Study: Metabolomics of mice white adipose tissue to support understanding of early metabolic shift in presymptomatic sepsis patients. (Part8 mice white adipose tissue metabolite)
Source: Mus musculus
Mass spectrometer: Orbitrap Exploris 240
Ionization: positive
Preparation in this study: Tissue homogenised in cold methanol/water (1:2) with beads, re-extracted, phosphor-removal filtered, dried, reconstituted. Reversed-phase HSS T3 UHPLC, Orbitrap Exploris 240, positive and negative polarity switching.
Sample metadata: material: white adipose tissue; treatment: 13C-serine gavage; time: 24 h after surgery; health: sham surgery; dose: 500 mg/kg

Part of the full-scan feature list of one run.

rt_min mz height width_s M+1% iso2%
5.08 245.100 3.9e5 15 11 -
5.08 316.188 3.9e5 2 - -
5.08 201.123 3.7e5 3 - -
5.09 314.091 1.5e6 3 33 -
5.09 402.246 1.0e6 3 21 7
5.09 223.118 9.9e5 23 10 -
5.09 274.176 8.2e5 3 10 -
5.09 479.256 5.6e5 3 46 -
5.09 627.175 5.1e5 3 - -
5.09 199.144 2.6e5 3 - -
5.10 269.113 8.9e5 3 - -
5.10 359.265 6.1e5 3 - -
5.10 374.240 4.6e5 3 - -
5.10 285.090 2.0e5 3 - -
5.11 306.081 7.8e5 3 - -
5.11 199.180 3.5e5 8 - -
5.11 365.732 3.2e5 2 - -
5.11 326.182 2.5e5 3 - -
5.11 403.230 2.1e5 3 - -
5.11 246.206 1.9e5 3 - -
5.11 347.192 1.9e5 3 - -
5.13 527.678 1.5e6 3 80 -
5.13 189.123 1.5e6 3 9 -
5.13 331.198 4.2e5 3 - -
5.13 331.234 3.4e5 3 - -
5.13 332.182 3.0e5 3 - -
5.13 302.135 2.9e5 3 - -
5.13 517.144 2.5e5 3 - -
5.13 396.010 2.1e5 2 - -
5.13 490.599 1.7e5 3 71 -
5.13 442.277 1.7e5 4 - -
5.13 396.261 1.6e5 3 - -
5.13 320.145 1.6e5 2 - -
5.14 430.229 5.3e5 3 - -
5.14 225.121 3.0e5 3 - -
5.14 207.080 2.3e5 3 - -
5.14 401.214 2.3e5 3 - -
5.15 280.129 1.4e6 3 - -
5.15 89.060 1.3e6 3 - -
5.15 348.070 7.4e5 3 - -
5.15 293.117 5.8e5 3 - -
5.15 387.272 5.2e5 3 20 -
5.15 246.145 4.5e5 3 - -
5.15 333.109 4.2e5 3 - -
5.15 173.078 3.6e5 3 - -
5.15 286.176 3.6e5 3 - -
5.15 365.046 2.5e5 3 - -
5.15 168.123 2.5e5 3 - -
5.15 133.086 2.4e5 3 - -
5.15 362.690 1.8e5 3 - -
5.15 417.729 1.7e5 3 - -
5.15 528.799 1.7e5 3 53 -
5.15 352.868 1.6e5 3 74 -
5.15 187.144 1.5e5 3 - -
5.15 373.721 1.5e5 3 - -
5.16 296.124 6.6e5 3 - -
5.16 435.264 3.9e5 3 45 -
5.16 409.220 3.6e5 3 - -
5.16 372.142 1.6e5 3 - -
5.16 423.235 1.6e5 3 - -
5.16 368.229 1.6e5 5 - -
5.16 565.692 1.6e5 3 103 -
5.16 258.145 1.6e5 4 - -
5.16 318.166 1.5e5 3 - -
5.17 346.091 6.1e5 3 - -
5.17 485.236 5.2e5 3 - -
5.18 159.028 5.9e5 4 - -
5.18 705.356 4.9e5 3 73 -
5.18 470.573 2.8e5 3 - -
5.18 386.204 2.6e5 3 - -
5.18 236.128 2.5e5 10 - -
5.18 203.103 2.0e5 3 - -
5.18 347.229 1.6e5 5 - -
5.19 253.118 1.5e6 3 14 -
5.19 291.049 1.1e6 3 10 -
5.19 567.101 8.4e5 3 - -
5.19 473.239 7.4e5 3 31 -
5.19 243.183 7.0e5 2 - -
5.19 90.055 5.8e5 3 - -
5.19 487.299 5.7e5 3 27 28
5.19 569.099 4.0e5 3 - -
5.19 138.043 3.8e5 3 - -
5.19 485.359 3.5e5 2 - -
5.19 467.225 3.1e5 3 23 -
5.19 114.055 3.0e5 3 - -
5.19 417.246 2.9e5 3 - -
5.19 460.276 2.8e5 3 - -
5.19 345.213 2.8e5 3 - -
5.19 294.161 2.1e5 3 - -
5.19 182.081 1.7e5 3 - -
5.19 317.182 1.6e5 6 - -
5.20 99.044 7.3e5 3 - -
5.20 205.064 3.1e5 3 - -
5.20 334.690 2.9e5 3 - -
5.21 253.148 1.1e6 3 26 -
5.21 451.276 9.9e5 3 - -
5.21 451.026 8.4e5 3 67 -
5.21 387.271 4.5e5 3 - -
5.21 359.240 4.2e5 3 - -
5.21 619.004 3.8e5 3 67 -
